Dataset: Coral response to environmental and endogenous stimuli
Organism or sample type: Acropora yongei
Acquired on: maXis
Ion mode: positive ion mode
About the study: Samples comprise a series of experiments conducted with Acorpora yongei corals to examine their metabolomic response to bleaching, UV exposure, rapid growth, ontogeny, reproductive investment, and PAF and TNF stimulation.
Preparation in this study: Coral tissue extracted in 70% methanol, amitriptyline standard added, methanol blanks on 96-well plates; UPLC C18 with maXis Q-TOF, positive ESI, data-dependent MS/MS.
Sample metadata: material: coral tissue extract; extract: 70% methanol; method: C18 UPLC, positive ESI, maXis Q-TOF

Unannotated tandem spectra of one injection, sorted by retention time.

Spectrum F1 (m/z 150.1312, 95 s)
m/z|Intensity
91.052|0.094
92.046|0.060
94.062|0.075
104.044|0.054
106.063|0.086
107.073|0.079
110.008|0.079
120.083|0.069
120.925|0.068
121.082|0.057
121.949|0.049
122.015|0.073
132.083|0.073
133.125|0.042
134.096|0.506
134.943|0.083
135.103|1.000
136.106|0.090
136.979|0.083
138.073|0.065
138.949|0.079

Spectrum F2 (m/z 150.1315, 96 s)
m/z|Intensity
92.900|0.066
94.079|0.100
96.072|0.095
106.057|0.093
107.072|0.075
108.090|0.082
118.064|0.069
120.080|0.195
121.082|0.109
121.098|0.075
123.097|0.040
134.029|0.036
134.076|0.119
134.097|0.540
134.937|0.088
135.104|1.000
135.140|0.069
136.105|0.257
150.128|0.108

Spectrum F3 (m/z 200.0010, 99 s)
m/z|Intensity
97.954|0.146
104.008|0.159
113.970|0.184
115.961|0.117
116.929|0.260
117.932|0.117
117.982|0.162
119.013|0.181
120.955|0.152
122.947|0.476
123.077|0.171
134.938|0.225
135.011|0.165
138.951|0.394
139.008|0.159
139.954|0.279
140.957|0.352
141.959|0.209
142.959|0.162
150.956|0.381
156.970|0.197
158.968|0.603
159.980|0.175
162.909|0.146
166.965|0.165
167.974|0.156
168.962|0.384
170.959|0.171
174.971|0.232
174.992|0.159
175.976|0.184
176.005|0.184
176.980|1.000
177.977|0.133
179.993|0.140
194.997|0.152

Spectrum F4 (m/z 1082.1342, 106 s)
m/z|Intensity
91.052|0.212
102.042|0.097
107.962|0.109
115.051|0.103
144.081|1.000
145.082|0.162
146.057|0.124
146.091|0.226
158.088|0.109
161.077|0.141
161.109|0.583
162.119|0.068
163.109|0.124
165.062|0.144
337.202|0.079
354.211|0.050
456.322|0.144
677.794|0.171
733.736|0.097
835.659|0.132
921.995|0.100
928.666|0.168
1006.068|0.138

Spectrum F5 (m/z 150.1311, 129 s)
m/z|Intensity
105.064|0.100
106.064|0.084
107.071|0.122
108.080|0.120
112.982|0.118
116.927|0.122
117.059|0.122
120.079|0.267
122.096|0.072
134.095|0.464
134.163|0.059
135.029|0.134
135.104|1.000
136.107|0.095
136.179|0.057
136.993|0.091
137.051|0.038
140.944|0.100

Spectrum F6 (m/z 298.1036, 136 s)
m/z|Intensity
95.082|0.156
97.992|0.169
110.029|0.113
113.030|0.090
121.100|0.123
123.079|0.110
135.029|0.151
135.909|0.123
136.061|1.000
136.083|0.159
137.062|0.133
138.031|0.123
152.053|0.223
158.930|0.205
159.009|0.092
160.920|0.156
162.000|0.097
182.909|0.108
183.898|0.156
186.012|0.113
196.899|0.097
200.907|0.110
205.954|0.115
212.895|0.105
212.921|0.144
223.888|0.092
225.890|0.103
232.962|0.103
236.900|0.090
240.933|0.149
247.170|0.126
251.027|0.131
255.015|0.120
259.901|0.118
262.894|0.105
290.901|0.172

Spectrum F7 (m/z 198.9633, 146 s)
m/z|Intensity
96.937|0.149
113.944|0.143
114.087|0.155
114.958|0.152
116.936|0.082
120.918|0.157
120.956|0.283
122.947|0.160
122.984|0.047
131.971|0.155
134.938|0.189
138.949|0.606
139.962|0.131
140.961|0.248
146.956|0.137
148.955|0.157
150.956|0.260
151.948|0.114
152.956|0.236
154.948|0.157
154.980|0.102
156.961|1.000
157.965|0.105
158.970|0.315
159.905|0.117
160.905|0.117
163.974|0.149
170.096|0.140
170.961|0.166
174.972|0.487
176.933|0.140
176.980|0.236
180.944|0.055
188.972|0.210
194.988|0.093
196.099|0.064

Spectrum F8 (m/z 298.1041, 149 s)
m/z|Intensity
111.073|0.073
112.990|0.061
119.032|0.133
119.954|0.095
128.052|0.073
134.034|0.044
135.045|0.086
136.061|1.000
137.062|0.179
145.027|0.073
147.107|0.025
152.055|0.163
153.096|0.067
158.930|0.080
162.936|0.064
172.939|0.065
172.984|0.086
182.148|0.041
186.053|0.095
194.910|0.077
200.938|0.098
201.907|0.083
206.872|0.101
219.060|0.073
230.930|0.111
239.092|0.084
242.908|0.104
260.895|0.037
261.891|0.047
278.899|0.050
286.839|0.044
286.903|0.047

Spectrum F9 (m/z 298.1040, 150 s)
m/z|Intensity
110.037|0.138
112.047|0.053
117.956|0.118
119.036|0.110
121.085|0.098
121.923|0.120
136.062|1.000
137.065|0.106
152.054|0.110
155.107|0.122
164.079|0.116
167.889|0.065
183.891|0.126
185.923|0.104
186.923|0.114
187.162|0.039
193.059|0.156
199.930|0.112
212.921|0.098
214.965|0.106
230.929|0.116
236.855|0.035
246.923|0.124
261.904|0.089
278.903|0.069
288.929|0.106

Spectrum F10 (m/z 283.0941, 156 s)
m/z|Intensity
111.120|0.122
119.035|0.069
120.040|0.053
121.102|0.076
130.085|0.076
136.062|1.000
136.086|0.087
136.118|0.076
137.072|0.127
138.027|0.051
139.006|0.105
141.966|0.069
142.018|0.074
143.996|0.064
146.997|0.079
152.941|0.086
162.891|0.059
167.915|0.100
168.085|0.089
173.123|0.071
174.953|0.059
187.103|0.092
190.065|0.099
191.938|0.120
193.934|0.069
195.916|0.122
200.942|0.077
224.890|0.092
226.906|0.056
226.948|0.081
231.159|0.119
233.896|0.107
236.898|0.076
242.955|0.066
255.143|0.068
278.947|0.081

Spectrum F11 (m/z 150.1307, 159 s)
m/z|Intensity
91.052|0.127
104.048|0.096
116.930|0.127
120.080|0.346
133.091|0.125
134.096|0.546
134.849|0.092
135.103|1.000
136.058|0.053
136.108|0.241
148.111|0.117

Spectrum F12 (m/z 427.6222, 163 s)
m/z|Intensity
112.049|0.502
112.078|0.113
113.053|0.111
129.102|0.111
130.055|0.169
136.061|1.000
137.065|0.126
147.110|0.121
149.044|0.101
152.053|0.097
167.899|0.119
184.077|0.107
184.106|0.107
187.067|0.136
192.077|0.103
210.108|0.103
211.006|0.097
216.093|0.177
257.169|0.140
274.856|0.101
291.122|0.101
312.169|0.101
319.874|0.115
332.070|0.309
332.228|0.115
336.701|0.111
338.087|0.136
339.215|0.101
348.177|0.111
359.240|0.121
367.179|0.097
383.237|0.126
384.095|0.146
389.186|0.099
389.257|0.138
417.057|0.125

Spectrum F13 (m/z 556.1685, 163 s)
m/z|Intensity
119.035|0.249
127.052|0.110
136.061|1.000
137.062|0.394
138.115|0.105
152.063|0.137
183.079|0.147
187.070|0.110
197.103|0.157
216.085|0.140
217.080|0.135
220.143|0.157
223.073|0.100
234.103|0.185
238.075|0.140
257.188|0.167
260.868|0.162
284.179|0.204
307.081|0.097
311.157|0.102
328.236|0.137
332.816|0.120
395.046|0.107
413.245|0.190
419.218|0.137
435.243|0.120
454.255|0.122
459.214|0.115
462.149|0.132
481.213|0.122
490.963|0.112
497.302|0.097
507.333|0.112
514.942|0.102
527.930|0.107
535.239|0.122

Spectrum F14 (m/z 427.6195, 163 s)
m/z|Intensity
95.022|0.051
95.057|0.051
101.923|0.047
102.052|0.051
111.038|0.065
112.050|0.373
113.049|0.057
114.050|0.055
136.061|1.000
136.085|0.070
137.065|0.060
162.059|0.051
186.124|0.050
192.077|0.123
193.081|0.048
200.138|0.064
211.119|0.062
216.089|0.196
225.160|0.049
227.146|0.062
229.114|0.054
243.144|0.055
290.051|0.115
295.057|0.049
300.014|0.050
307.911|0.049
316.197|0.061
332.075|0.050
346.867|0.055
354.717|0.049
386.858|0.051
412.046|0.050
417.199|0.060
417.699|0.052
422.242|0.053
424.712|0.053

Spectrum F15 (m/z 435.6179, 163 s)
m/z|Intensity
112.049|0.427
113.047|0.143
119.032|0.171
129.101|0.251
136.061|0.512
136.088|0.135
148.063|0.141
152.054|1.000
153.054|0.166
162.071|0.133
173.117|0.130
183.146|0.143
185.107|0.171
192.074|0.279
193.073|0.159
199.084|0.146
209.033|0.143
214.058|0.141
216.090|0.604
231.128|0.148
232.088|0.138
240.131|0.138
287.072|0.135
290.055|0.182
292.693|0.177
297.057|0.169
324.651|0.184
328.008|0.210
356.203|0.148
359.870|0.159
366.729|0.210
394.228|0.187
412.096|0.151
416.208|0.187
432.222|0.187
434.073|0.161

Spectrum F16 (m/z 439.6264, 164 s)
m/z|Intensity
112.046|0.036
127.090|0.036
136.061|1.000
137.060|0.066
143.118|0.035
152.056|0.067
162.064|0.036
169.095|0.040
174.984|0.039
184.077|0.049
198.125|0.050
200.990|0.034
212.141|0.039
213.151|0.039
216.087|0.308
217.090|0.040
234.109|0.041
240.137|0.050
256.142|0.036
258.117|0.046
265.096|0.045
271.196|0.036
297.675|0.041
303.114|0.036
314.882|0.038
330.725|0.039
332.074|0.123
345.046|0.037
345.208|0.039
352.898|0.049
359.082|0.036
376.160|0.042
394.090|0.060
403.097|0.037
421.249|0.039
431.267|0.039

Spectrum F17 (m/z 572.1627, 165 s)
m/z|Intensity
73.077|0.140
120.064|0.104
135.032|0.135
137.060|0.111
152.056|1.000
152.085|0.099
153.064|0.196
176.081|0.160
181.952|0.174
205.110|0.178
207.077|0.140
215.134|0.104
240.069|0.133
263.081|0.133
275.137|0.115
282.096|0.111
283.891|0.113
285.180|0.126
290.050|0.115
309.166|0.124
310.164|0.115
310.189|0.162
347.201|0.172
349.883|0.111
361.004|0.124
362.010|0.124
368.224|0.120
383.124|0.165
388.841|0.111
425.093|0.106
430.226|0.108
441.197|0.153
509.249|0.167
517.261|0.131
531.810|0.117
543.842|0.111

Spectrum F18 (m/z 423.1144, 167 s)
m/z|Intensity
97.052|0.141
112.050|1.000
116.070|0.123
127.052|0.136
130.044|0.136
131.083|0.130
136.060|0.731
156.077|0.172
159.100|0.145
161.058|0.183
169.137|0.128
183.111|0.125
183.149|0.161
189.084|0.141
215.134|0.123
216.084|0.233
219.105|0.134
226.115|0.204
240.096|0.128
262.033|0.143
281.191|0.134
298.135|0.150
300.200|0.145
314.120|0.132
321.086|0.128
321.838|0.170
348.240|0.141
366.927|0.141
367.163|0.141
373.725|0.181
390.235|0.141
393.675|0.145
393.734|0.132
404.124|0.145
419.267|0.139
421.239|0.134

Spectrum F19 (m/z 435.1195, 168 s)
m/z|Intensity
115.079|0.102
119.035|0.185
127.035|0.134
136.061|1.000
137.054|0.126
147.124|0.102
152.053|0.185
161.095|0.107
167.990|0.113
168.018|0.107
171.084|0.104
172.113|0.105
187.108|0.136
217.074|0.121
225.088|0.104
226.103|0.115
228.139|0.132
252.170|0.105
259.154|0.104
260.136|0.105
294.145|0.115
306.676|0.132
322.031|0.111
352.965|0.130
368.832|0.132
376.237|0.111
381.067|0.145
387.214|0.117
391.175|0.105
393.284|0.177
397.229|0.130
399.203|0.119
420.221|0.121
428.164|0.128
428.770|0.130
433.242|0.107

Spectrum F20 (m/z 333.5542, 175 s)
m/z|Intensity
99.091|0.267
120.079|0.169
123.079|0.169
126.058|0.211
126.091|0.167
129.101|1.000
130.105|0.164
143.119|0.586
146.062|0.194
155.091|0.192
183.149|0.325
185.095|0.186
185.162|0.433
191.943|0.192
199.115|0.219
199.182|0.308
213.159|0.256
222.159|0.228
225.027|0.206
226.153|0.469
229.193|0.189
231.155|0.189
241.069|0.169
249.099|0.175
250.727|0.183
252.160|0.183
252.906|0.169
257.194|0.258
258.207|0.292
259.100|0.181
259.164|0.167
261.064|0.192
282.186|0.222
285.168|0.211
301.675|0.183
302.176|0.194

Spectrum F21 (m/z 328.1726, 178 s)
m/z|Intensity
103.054|0.158
110.069|0.460
111.057|0.156
112.089|0.140
114.034|0.156
115.032|0.229
116.038|0.143
120.080|0.146
123.081|0.327
125.995|0.132
126.051|0.166
128.040|0.457
129.101|0.273
130.038|0.192
141.049|0.761
141.083|0.127
153.052|0.130
156.059|0.504
158.079|0.138
166.048|0.135
167.029|0.312
168.070|0.179
170.132|0.161
171.034|0.130
185.037|0.335
186.041|0.156
187.024|0.161
198.052|0.138
202.062|1.000
203.065|0.283
204.063|0.171
245.895|0.156
263.915|0.143
267.112|0.153
295.103|0.255
307.112|0.164

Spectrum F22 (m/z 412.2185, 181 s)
m/z|Intensity
119.087|0.167
120.079|0.150
120.103|0.150
130.051|0.162
136.079|0.147
137.094|0.142
142.123|0.267
184.073|1.000
186.121|0.164
211.133|0.142
223.082|0.142
232.101|0.167
249.151|0.142
271.108|0.150
276.135|0.154
288.074|0.145
297.675|0.184
300.080|0.169
315.080|0.154
323.190|0.152
326.177|0.145
327.659|0.174
327.875|0.157
332.156|0.159
338.162|0.145
339.701|0.331
340.209|0.189
343.193|0.150
358.995|0.147
359.901|0.157
373.691|0.152
373.917|0.147
377.455|0.152
377.679|0.152
383.148|0.157
405.727|0.152

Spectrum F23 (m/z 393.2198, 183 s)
m/z|Intensity
97.078|0.490
111.054|0.529
112.091|0.519
120.044|0.519
120.081|0.557
127.085|0.500
129.067|0.490
129.102|0.615
130.066|0.500
130.087|0.712
147.105|0.664
149.023|1.000
153.049|0.596
159.095|0.500
166.035|0.615
167.150|0.596
182.087|0.548
199.002|0.673
210.125|0.500
213.168|0.586
214.118|0.625
214.186|0.510
222.028|0.500
227.113|0.798
228.155|0.529
275.117|0.625
284.035|0.500
287.912|0.827
292.860|0.615
293.010|0.644
303.215|0.596
330.106|0.577
332.188|0.529
332.827|0.519
348.180|0.606
360.169|0.586

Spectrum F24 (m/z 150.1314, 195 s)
m/z|Intensity
91.056|0.062
103.056|0.037
104.046|0.037
106.061|0.036
107.072|0.045
116.929|0.038
119.069|0.047
120.080|0.320
121.084|0.073
122.094|0.044
126.970|0.048
133.091|0.032
134.096|0.338
134.149|0.028
134.964|0.029
135.103|1.000
136.107|0.169
136.934|0.052
150.127|0.238

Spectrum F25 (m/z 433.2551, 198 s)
m/z|Intensity
97.027|0.146
100.071|0.134
104.057|0.138
120.081|0.546
122.107|0.138
126.051|0.143
129.103|0.231
163.069|0.141
167.153|0.148
169.132|1.000
169.159|0.155
170.164|0.187
175.119|0.141
185.090|0.153
187.139|0.143
189.126|0.388
197.129|0.925
197.162|0.153
198.134|0.219
213.087|0.155
214.189|0.134
217.134|0.551
233.157|0.148
236.145|0.146
241.103|0.138
242.071|0.153
245.131|0.622
247.123|0.165
252.900|0.143
265.125|0.141
286.176|0.388
379.142|0.148
381.079|0.143
392.685|0.163
399.263|0.136
408.140|0.141

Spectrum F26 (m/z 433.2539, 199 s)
m/z|Intensity
103.054|0.126
115.075|0.169
120.080|0.400
121.083|0.242
132.078|0.122
140.085|0.124
156.043|0.122
157.116|0.131
160.096|0.138
169.133|1.000
170.136|0.126
189.124|0.431
191.128|0.124
197.126|0.393
198.127|0.366
198.155|0.138
215.055|0.135
217.135|0.680
220.137|0.120
233.090|0.115
234.088|0.122
237.072|0.142
245.129|0.370
246.135|0.131
247.092|0.165
248.084|0.120
266.111|0.156
279.122|0.117
286.177|0.300
287.177|0.133
295.991|0.158
307.178|0.162
311.909|0.199
313.101|0.122
315.114|0.135
327.767|0.138

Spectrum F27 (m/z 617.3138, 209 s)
m/z|Intensity
136.076|0.655
145.063|0.533
159.090|1.000
201.142|0.524
217.121|0.483
288.127|0.598
291.132|0.483
304.123|0.467
360.127|0.483
370.864|0.467
377.219|0.549
398.722|0.508
429.714|0.557
433.713|0.508
440.273|0.475
461.456|0.516
465.376|0.549
465.801|0.492
468.756|0.697
475.693|0.655
486.741|0.852
496.854|0.492
499.243|0.467
499.283|0.647
508.782|0.475
526.317|0.467
543.213|0.606
543.263|0.598
557.234|0.549
568.338|0.516
576.266|0.524
596.734|0.533
608.767|0.508
609.296|0.664
610.109|0.467
614.340|0.631

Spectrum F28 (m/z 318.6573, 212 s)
m/z|Intensity
102.054|0.160
103.053|0.275
107.089|0.138
110.072|0.281
120.080|1.000
127.034|0.154
130.068|0.160
139.027|0.168
139.060|0.149
141.092|0.171
145.005|0.143
156.078|0.920
159.092|0.289
170.059|0.270
174.982|0.212
175.087|0.331
215.905|0.162
222.126|0.151
224.126|0.187
224.919|0.132
236.117|0.141
249.060|0.162
253.071|0.141
257.878|0.165
258.092|0.207
259.084|0.160
261.111|0.160
262.855|0.174
264.882|0.146
269.923|0.215
276.952|0.143
278.996|0.154
279.086|0.132
286.917|0.132
297.136|0.149
306.152|0.157

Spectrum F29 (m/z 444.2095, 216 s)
m/z|Intensity
93.071|0.187
97.103|0.164
98.983|0.174
101.061|0.148
107.087|0.146
111.115|0.143
121.098|0.229
125.137|0.151
131.003|0.169
143.109|0.179
149.133|0.320
150.141|0.156
155.012|0.158
155.067|0.156
168.150|0.190
173.018|0.153
184.075|0.197
185.029|0.161
194.084|0.153
211.122|0.153
227.059|0.158
233.200|0.166
251.965|0.153
257.180|0.229
259.191|1.000
260.199|0.236
263.075|0.164
296.835|0.200
303.021|0.151
315.204|0.156
344.847|0.156
361.031|0.156
366.261|0.151
382.911|0.169
386.115|0.146
388.128|0.164

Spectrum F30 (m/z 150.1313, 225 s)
m/z|Intensity
103.050|0.036
104.010|0.035
105.060|0.025
106.006|0.039
106.066|0.035
107.073|0.089
107.867|0.021
108.084|0.028
118.067|0.035
119.033|0.041
119.070|0.076
120.079|0.213
120.101|0.035
121.084|0.059
133.073|0.029
133.093|0.033
133.937|0.040
134.095|0.494
134.942|0.036
135.104|1.000
135.136|0.036
136.104|0.129
137.109|0.030
148.111|0.035
150.129|0.177
